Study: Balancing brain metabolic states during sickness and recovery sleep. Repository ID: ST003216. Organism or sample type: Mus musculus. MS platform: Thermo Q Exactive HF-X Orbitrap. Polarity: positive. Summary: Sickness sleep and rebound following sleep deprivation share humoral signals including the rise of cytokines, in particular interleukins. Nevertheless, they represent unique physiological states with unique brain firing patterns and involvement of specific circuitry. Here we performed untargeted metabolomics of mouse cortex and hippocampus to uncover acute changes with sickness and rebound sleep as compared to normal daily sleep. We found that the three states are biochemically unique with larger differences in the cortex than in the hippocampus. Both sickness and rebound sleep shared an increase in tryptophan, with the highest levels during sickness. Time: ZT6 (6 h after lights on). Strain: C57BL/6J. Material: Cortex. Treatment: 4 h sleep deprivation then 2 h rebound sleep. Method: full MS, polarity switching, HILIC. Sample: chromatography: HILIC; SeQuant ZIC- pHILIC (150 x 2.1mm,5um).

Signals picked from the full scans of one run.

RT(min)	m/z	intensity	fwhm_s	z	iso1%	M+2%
10.89	314.9436	6.3e5	17	-	-	-
10.89	585.8160	5.7e5	13	-	-	-
10.89	327.2524	4.9e5	119	-	-	-
10.89	78.3171	3.9e5	8	-	-	-
10.89	80.9731	3.7e5	10	-	-	-
10.89	450.8786	3.6e5	9	-	-	-
10.91	176.9511	5.7e6	10	-	-	-
10.91	352.9166	2.0e6	8	-	-	-
10.91	726.8310	1.4e6	12	-	-	-
10.91	728.8200	1.0e6	9	-	-	-
10.91	621.3175	1.0e6	22	-	-	-
10.91	315.9413	9.1e5	16	-	-	-
10.91	220.0019	6.7e5	22	-	-	-
10.91	238.0376	6.3e5	7	-	-	-
10.91	146.9802	4.3e5	49	-	-	-
10.91	410.9457	4.1e5	11	-	-	-
10.91	544.4563	4.1e5	82	-	-	-
10.91	351.0145	3.2e5	13	-	-	-
10.91	78.9938	3.2e5	9	-	-	-
10.91	194.7856	2.8e5	12	-	-	-
10.91	129.1102	2.8e5	20	-	-	-
10.92	376.8926	2.5e6	25	-	-	-
10.92	176.9782	1.8e6	10	-	-	-
10.92	140.0106	1.6e6	14	-	-	-
10.92	176.9797	1.3e6	12	-	-	-
10.92	193.9909	1.1e6	16	-	-	-
10.92	177.6575	7.5e5	16	-	-	-
10.92	176.2886	7.4e5	9	-	-	-
10.92	194.0067	6.6e5	17	-	-	-
10.92	200.9905	6.1e5	10	-	-	-
10.92	416.9316	5.7e5	11	-	-	-
10.92	352.9589	5.3e5	11	-	-	-
10.92	417.9279	5.3e5	19	-	-	-
10.92	195.1225	3.9e5	31	-	-	-
10.92	193.9482	3.5e5	4	-	-	-
10.92	193.2139	3.0e5	7	-	-	-
10.92	352.8131	3.0e5	6	-	-	-
10.92	160.9647	2.6e5	22	-	-	-
10.94	194.0030	2.5e6	18	-	-	-
10.94	709.7900	1.6e6	4	-	-	-
10.94	176.9864	1.0e6	17	-	-	-
10.94	97.0048	6.8e5	14	-	-	-
10.94	721.8885	6.2e5	12	-	-	-
10.94	308.0809	4.9e5	8	-	-	-
10.94	882.8304	4.6e5	16	-	-	-
10.94	581.8096	3.6e5	6	-	-	-
10.94	259.9750	3.1e5	18	-	-	-
10.96	176.9747	5.2e6	14	-	-	-
10.96	176.9911	4.5e6	16	-	-	-
10.96	193.9768	2.3e6	13	-	-	-
10.96	176.9833	2.2e6	11	-	-	-
10.96	352.9906	2.0e6	12	-	-	-
10.96	552.8562	2.0e6	17	-	-	-
10.96	176.9567	1.7e6	10	-	-	-
10.96	176.9597	1.1e6	12	-	-	-
10.96	194.0048	1.0e6	20	-	-	-
10.96	194.0124	7.5e5	13	-	-	-
10.96	352.9708	7.3e5	13	-	-	-
10.96	177.0134	7.2e5	10	-	-	-
10.96	195.0877	5.1e5	141	-	-	-
10.96	194.0078	4.9e5	6	-	-	-
10.96	273.9171	4.4e5	16	-	-	-
10.96	151.0964	3.0e5	35	-	-	-
10.98	613.1585	1.3e6	8	-	-	-
10.98	307.5844	1.2e6	9	-	-	-
10.98	393.9193	8.7e5	23	-	-	-
10.98	123.0402	4.5e5	48	-	-	-
10.98	594.8245	2.8e5	16	-	-	-
11.00	709.9329	1.4e6	16	-	-	-
11.00	710.0763	1.1e6	12	-	-	-
11.00	714.6417	9.0e5	6	-	-	-
11.00	194.0138	4.7e5	12	-	-	-
11.00	621.6934	4.5e5	6	-	-	-
11.00	171.1490	3.5e5	23	-	-	-
11.02	176.9675	5.2e6	12	-	-	-
11.02	621.4427	1.1e6	6	-	-	-
11.02	779.5167	5.2e5	12	-	-	-
11.02	89.0596	3.8e5	6	-	-	-
11.02	710.5055	3.6e5	21	-	-	-
11.04	176.9531	4.1e6	8	-	-	-
11.05	373.5522	7.0e5	7	-	-	-
11.07	260.1965	1.7e6	12	1	21	-
11.07	263.0869	1.0e6	9	-	-	-
11.07	746.0972	4.3e5	7	-	-	-
11.07	245.0766	3.6e5	4	-	-	-
11.07	90.0549	2.9e5	20	-	-	-
11.07	225.1311	2.5e5	25	-	-	-
11.09	78.9939	2.8e5	10	-	-	-
11.09	706.2238	2.7e5	10	-	-	-
11.11	128.1068	2.8e6	39	-	-	-
11.11	126.1025	1.9e6	11	-	-	-
11.11	74.0963	6.7e5	59	-	-	-
11.11	109.0759	4.9e5	17	-	-	-
11.11	119.0895	3.7e5	27	-	-	-
11.11	619.3165	2.5e5	11	-	-	-
11.13	212.1006	5.0e5	10	-	-	-
11.13	249.0715	4.6e5	8	-	-	-
11.13	90.0912	4.5e5	38	-	-	-
11.13	194.0075	2.6e5	20	-	-	-
11.15	104.1068	3.8e6	4	-	-	-
11.15	176.9519	2.9e6	10	-	-	-
11.15	621.6925	5.6e5	3	-	-	-
11.15	251.1274	2.5e5	19	-	-	-
11.17	309.0940	3.3e5	27	-	-	-
11.17	131.1178	2.7e5	21	-	-	-
11.17	196.0801	2.6e5	23	-	-	-
11.18	176.2885	3.4e5	17	-	-	-
11.20	104.0704	5.5e6	7	-	-	-
11.20	734.9274	2.8e5	7	-	-	-
11.20	193.9811	2.5e5	8	-	-	-
11.22	188.1153	1.2e6	8	-	-	-
11.22	828.0870	3.6e5	34	-	-	-
11.22	659.5921	3.6e5	17	-	-	-
11.22	375.2229	2.5e5	7	-	-	-
11.24	205.1544	7.0e5	12	-	-	-
11.24	714.7248	6.3e5	12	-	-	-
11.24	235.9661	5.9e5	293	-	-	-
11.24	659.9007	5.6e5	8	-	-	-
11.24	709.6452	4.0e5	9	-	-	-
11.26	621.4423	1.3e6	6	-	-	-
11.26	659.7462	5.2e5	8	-	-	-
11.26	215.0940	2.8e5	49	-	-	-
11.28	104.1047	1.0e6	4	-	-	-
11.28	259.0210	3.7e5	9	-	-	-
11.28	446.1192	3.6e5	23	-	-	-
11.28	105.1037	3.5e5	6	-	-	-
11.28	104.1139	3.1e5	12	-	-	-
11.30	101.0709	2.7e5	76	-	-	-
11.31	444.0308	2.7e6	9	1	12	-
11.31	165.1133	2.5e5	23	-	-	-
11.33	619.9947	6.5e5	8	-	-	-
11.33	259.9661	4.6e5	87	-	-	-
11.33	779.6080	3.2e5	12	-	-	-
11.35	354.9139	4.4e5	18	-	-	-
11.35	212.0712	3.7e5	21	-	-	-
11.39	176.9674	3.3e6	4	-	-	-
11.39	193.9935	1.3e6	17	-	-	-
11.39	104.0980	8.7e5	12	-	-	-
11.39	194.0062	3.0e5	8	-	-	-
11.39	352.9558	2.5e5	16	-	-	-
11.41	98.9841	2.9e6	10	-	-	-
11.43	195.9769	6.8e5	35	-	-	-
11.43	265.1113	4.8e5	12	-	-	-
11.43	212.0888	4.4e5	9	-	-	-
11.43	193.0341	3.7e5	9	-	-	-
11.43	659.8240	3.6e5	9	-	-	-
11.44	139.0024	7.8e5	9	-	-	-
11.44	714.4737	3.3e5	16	3	172	-
11.44	111.0076	3.0e5	11	-	-	-
11.44	714.9758	2.8e5	10	-	-	-
11.46	129.0181	8.7e5	10	-	-	-
11.46	211.0639	7.0e5	10	-	-	-
11.46	147.0286	5.0e5	9	-	-	-
11.46	95.9965	4.8e5	10	-	-	-
11.46	243.0260	3.7e5	7	-	-	-
11.46	418.9897	2.5e5	8	-	-	-
11.48	178.9752	3.2e6	35	-	-	-
11.48	176.9523	2.2e6	23	-	-	-
11.48	176.9910	1.4e6	3	-	-	-
11.48	194.0206	5.6e5	7	-	-	-
11.50	124.0869	2.9e6	68	-	-	-
11.50	225.0155	3.1e5	8	-	-	-
11.52	127.0388	4.8e5	13	-	-	-
11.54	176.9508	1.4e6	6	-	-	-
11.54	212.1001	5.4e5	25	-	-	-
11.54	406.1450	4.7e5	7	-	-	-
11.54	414.8617	4.0e5	43	-	-	-
11.54	614.7716	3.9e5	13	1	50	-
11.56	516.9665	2.4e6	9	1	7	-
11.56	692.9301	7.8e5	10	-	-	-
11.56	868.8934	3.0e5	8	-	-	-
11.56	358.0291	2.8e5	6	-	-	-
11.56	779.5186	2.4e5	11	-	-	-
11.58	341.0028	5.4e6	8	1	6	-
11.58	128.1069	2.7e6	56	-	-	-
11.58	352.9476	6.0e5	66	-	-	-
11.58	621.3171	5.7e5	10	-	-	-
11.58	207.0050	4.8e5	8	-	-	-
11.58	498.9558	3.6e5	7	-	-	-
11.59	98.9841	2.5e6	6	-	-	-
11.59	176.9902	1.7e6	15	-	-	-
11.61	316.9136	6.5e5	9	-	-	-
11.63	333.9401	7.3e5	9	-	-	-
11.63	492.8772	3.8e5	9	-	-	-
11.65	306.0748	2.5e5	11	-	-	-
11.67	212.0888	5.0e5	17	-	-	-
11.67	219.0009	4.1e5	34	-	-	-
11.67	194.0046	3.5e5	16	-	-	-
11.67	352.9513	2.6e5	15	-	-	-
11.69	266.9661	2.8e5	7	-	-	-
11.71	175.1441	8.5e5	11	-	-	-
11.71	240.1420	3.6e5	294	-	-	-
11.72	464.0806	4.1e6	9	1	16	-
11.72	98.9841	2.3e6	13	-	-	-
11.72	353.0022	6.4e5	7	-	-	-
11.74	176.9513	1.3e6	4	-	-	-
11.74	424.1013	4.6e5	7	-	-	-
11.76	132.1018	2.4e6	78	-	-	-
11.76	213.0946	3.7e5	233	-	-	-
11.76	134.1174	3.5e5	13	-	-	-
11.78	193.9754	5.7e5	8	-	-	-
11.78	212.0893	4.5e5	22	-	-	-
11.78	714.7239	3.1e5	11	-	-	-
11.80	275.9430	5.8e5	22	-	-	-
11.80	152.0705	3.7e5	39	-	-	-
11.82	321.9123	1.0e6	19	1	17	16
11.84	130.0498	2.8e6	4	-	-	-
11.84	135.1015	2.7e6	10	-	-	-
11.84	434.8802	3.9e5	17	-	-	-
11.84	258.9164	3.9e5	20	-	-	-
11.84	456.8494	3.8e5	17	-	-	-
11.84	632.8133	2.8e5	18	-	-	-
11.85	178.1335	5.7e5	22	-	-	-
11.85	176.9562	2.5e5	43	-	-	-
11.87	203.1501	1.6e6	11	1	9	-
11.87	397.9200	5.0e5	81	-	-	-
11.89	122.0811	2.9e6	45	-	-	-
11.89	510.8880	2.6e5	80	-	-	-
11.91	95.9966	4.0e5	35	-	-	-
11.93	406.1450	6.3e5	8	-	-	-
11.95	176.9914	1.2e6	4	-	-	-
11.95	523.9973	7.6e5	9	-	-	-
11.97	114.0662	3.2e6	7	-	-	-
11.99	130.0498	2.8e6	12	-	-	-
11.99	193.9928	6.2e5	34	-	-	-
11.99	194.0195	5.6e5	12	-	-	-
11.99	212.0895	4.3e5	20	-	-	-
12.00	341.0029	1.8e6	8	-	-	-
12.00	176.9898	1.5e6	10	-	-	-
12.00	516.9668	8.9e5	7	-	-	-
12.00	692.9301	4.8e5	7	-	-	-
12.00	212.1199	4.0e5	12	-	-	-
12.00	238.0238	3.7e5	17	-	-	-
12.02	358.0293	3.8e5	8	-	-	-
12.04	194.0844	4.0e6	29	-	-	-
12.06	413.9873	2.5e5	13	-	-	-
12.08	176.9667	1.4e6	34	-	-	-
12.12	352.8814	3.6e5	19	-	-	-
12.14	124.0869	2.4e6	20	-	-	-
12.17	171.1127	2.7e6	43	-	-	-
12.17	164.1280	4.2e5	15	-	-	-
12.19	193.9936	5.0e5	19	-	-	-
12.21	122.0812	2.4e6	4	-	-	-
12.21	352.9243	5.9e5	11	-	-	-
12.23	130.0862	9.1e5	13	-	-	-
12.23	176.9796	3.5e5	10	-	-	-
12.27	122.0811	2.6e6	11	-	-	-
12.27	334.9239	4.3e5	57	-	-	-
12.28	130.0498	3.0e6	24	-	-	-
12.28	212.1195	4.1e5	31	-	-	-
12.28	84.0807	3.8e5	11	-	-	-
12.30	98.9841	1.8e6	6	-	-	-
12.30	176.9900	1.2e6	21	-	-	-
12.30	194.0192	4.6e5	30	-	-	-
12.30	352.9874	4.0e5	30	-	-	-
12.36	104.0705	5.5e6	16	-	-	-
12.36	86.0599	1.6e6	215	-	-	-
12.36	194.0007	1.0e6	4	-	-	-
12.36	212.0984	1.0e6	6	-	-	-
12.36	103.0865	4.9e5	12	-	-	-
12.38	135.1015	2.5e6	25	-	-	-
12.38	212.0895	4.1e5	34	-	-	-
12.42	176.9664	1.0e6	11	-	-	-
12.42	401.8786	4.5e5	18	-	-	-
12.43	122.0811	2.9e6	7	-	-	-
12.43	100.1120	5.1e5	22	-	-	-
12.47	132.1018	2.6e6	28	-	-	-
12.47	124.0869	2.2e6	16	-	-	-
12.47	193.9927	5.2e5	44	-	-	-
12.47	212.0892	4.5e5	30	-	-	-
12.47	536.8159	2.5e5	19	-	-	-
12.49	176.9674	1.1e6	16	-	-	-
12.49	176.9902	8.3e5	6	-	-	-
12.49	352.9244	6.8e5	31	-	-	-
12.49	193.9935	5.1e5	33	-	-	-
12.51	194.0844	4.0e6	19	-	-	-
12.56	191.1389	5.4e5	11	-	-	-
12.56	212.0696	4.1e5	44	-	-	-
12.58	114.0661	3.6e6	37	-	-	-
12.58	98.9841	1.8e6	10	-	-	-
12.58	176.9526	1.2e6	8	-	-	-
12.58	193.9754	4.6e5	20	-	-	-
12.58	352.8805	4.2e5	43	-	-	-
12.60	130.0498	3.0e6	18	-	-	-
12.66	122.0811	3.0e6	20	-	-	-
12.68	193.9757	4.4e5	24	-	-	-
12.70	135.1015	2.5e6	7	-	-	-
12.70	98.9841	1.8e6	10	-	-	-
12.70	194.0445	3.4e5	7	-	-	-
12.71	114.0661	3.5e6	8	-	-	-
12.71	133.0971	6.6e5	10	-	-	-
12.71	116.0705	6.0e5	20	-	-	-
12.71	304.0659	5.2e5	9	-	-	-
12.71	276.0710	2.5e5	7	-	-	-
12.73	124.0869	2.1e6	16	-	-	-
12.73	176.9667	1.2e6	34	-	-	-
12.75	212.0894	4.5e5	37	-	-	-
12.79	104.0705	5.4e6	11	-	-	-
12.79	135.1015	2.5e6	13	-	-	-
12.81	161.1283	3.7e6	6	-	-	-
12.81	176.9784	4.6e5	4	-	-	-
12.85	98.9841	1.6e6	7	-	-	-
12.88	194.0844	3.9e6	7	-	-	-
12.88	122.0811	2.7e6	17	-	-	-
12.88	128.1069	2.1e6	4	-	-	-
12.88	144.1019	1.3e6	12	1	9	-
12.88	72.0807	5.4e5	30	-	-	-
12.88	123.5942	4.6e5	9	-	-	-
12.90	161.1284	5.4e6	7	1	8	-
12.90	114.0662	3.3e6	16	-	-	-
12.90	176.9895	8.6e5	33	-	-	-
12.94	902.8079	2.9e5	10	-	-	-
12.98	130.0498	2.5e6	17	-	-	-
12.98	352.9477	5.6e5	52	-	-	-
12.98	212.1008	5.2e5	56	-	-	-
12.98	194.0029	5.0e5	49	-	-	-
13.00	137.0709	2.4e6	6	1	7	-
13.01	194.0844	3.7e6	11	-	-	-
13.01	124.0869	1.8e6	12	-	-	-
13.01	95.9965	2.7e5	15	-	-	-
13.03	176.9902	9.6e5	15	-	-	-
13.07	114.0661	3.1e6	4	-	-	-
13.09	176.9665	1.1e6	21	-	-	-
13.09	212.0894	4.6e5	36	-	-	-
13.09	336.9145	3.9e5	10	-	-	-
13.09	194.0044	2.5e5	39	-	-	-
13.11	130.0498	2.3e6	4	-	-	-
13.11	212.0984	7.5e5	8	-	-	-
13.13	98.9841	1.6e6	22	-	-	-
13.14	176.9668	8.0e5	29	-	-	-
13.14	902.8085	3.5e5	25	-	-	-
13.16	114.0661	3.6e6	7	-	-	-
13.16	130.0498	2.6e6	7	-	-	-
13.16	176.9521	9.7e5	18	-	-	-
13.16	352.8813	3.7e5	18	-	-	-
13.16	712.8479	2.6e5	53	-	-	-
13.20	104.0705	5.3e6	9	-	-	-
13.20	194.0843	3.7e6	4	-	-	-
13.22	212.0700	3.9e5	17	-	-	-
13.24	122.0811	2.7e6	11	-	-	-
13.26	114.0661	3.4e6	7	-	-	-
13.26	132.1018	2.3e6	12	-	-	-
13.26	128.1069	2.0e6	22	-	-	-
13.29	95.9965	2.5e5	12	-	-	-
13.31	130.0498	2.5e6	19	-	-	-
13.31	352.9881	3.5e5	16	-	-	-
13.31	194.0191	3.3e5	12	-	-	-
13.33	104.0705	5.3e6	9	-	-	-
13.35	122.0811	2.8e6	43	-	-	-
13.35	98.9841	1.6e6	7	-	-	-
13.39	194.0844	4.2e6	12	-	-	-
13.39	132.1018	2.3e6	20	-	-	-
13.39	128.1069	2.0e6	155	-	-	-
13.39	124.0869	1.8e6	16	-	-	-
13.41	114.0661	3.5e6	4	-	-	-
13.41	171.1127	2.9e6	57	-	-	-
13.43	176.9525	1.0e6	10	-	-	-
13.43	193.9936	4.3e5	7	-	-	-
13.43	352.8815	3.8e5	10	-	-	-
13.43	176.9836	2.5e5	9	-	-	-
13.44	98.9841	1.3e6	15	-	-	-
13.44	352.9244	6.0e5	27	-	-	-
13.44	95.9965	2.5e5	10	-	-	-
13.46	124.0968	2.1e6	71	-	-	-
13.48	194.0844	3.8e6	4	-	-	-
13.48	130.0862	2.3e6	7	1	6	-
13.50	675.0037	5.8e5	12	-	-	-
13.50	176.9508	5.5e5	7	-	-	-
13.52	155.1269	4.3e6	11	-	-	-
13.52	124.0869	1.7e6	13	-	-	-
13.52	499.0399	1.4e6	12	1	10	-
13.52	84.0807	1.1e6	12	-	-	-
13.52	90.0945	7.5e5	11	-	-	-
13.52	850.9676	2.9e5	13	-	-	-
13.54	137.1033	1.3e6	11	-	-	-
13.54	176.9901	9.0e5	8	-	-	-
13.54	507.0543	7.4e5	12	-	-	-
13.54	323.0761	3.4e5	11	-	-	-
13.54	683.0177	3.3e5	12	-	-	-
13.56	176.9757	8.4e5	20	-	-	-
13.56	352.9469	4.0e5	18	-	-	-
13.58	195.1226	2.9e5	67	-	-	-
13.59	212.0700	3.5e5	13	-	-	-
13.59	193.9759	3.2e5	13	-	-	-
13.61	130.0498	2.6e6	11	-	-	-
13.61	352.8811	3.3e5	11	-	-	-
13.65	98.9841	1.5e6	8	-	-	-
13.69	352.9457	3.8e5	75	-	-	-
13.69	130.5895	2.5e5	17	-	-	-
13.71	433.8961	2.6e6	10	-	-	-
13.71	944.7610	4.3e5	10	-	-	-
13.71	193.9925	3.5e5	16	-	-	-
13.73	592.8334	3.3e6	10	-	-	-
13.73	768.7970	1.2e6	10	-	-	-
13.73	274.9590	1.2e6	9	-	-	-
13.73	609.8599	4.1e5	10	-	-	-
13.73	673.7945	2.8e5	7	-	-	-
13.73	352.9880	2.7e5	16	-	-	-
13.74	114.0661	3.7e6	20	-	-	-
13.74	352.9242	3.8e5	16	-	-	-
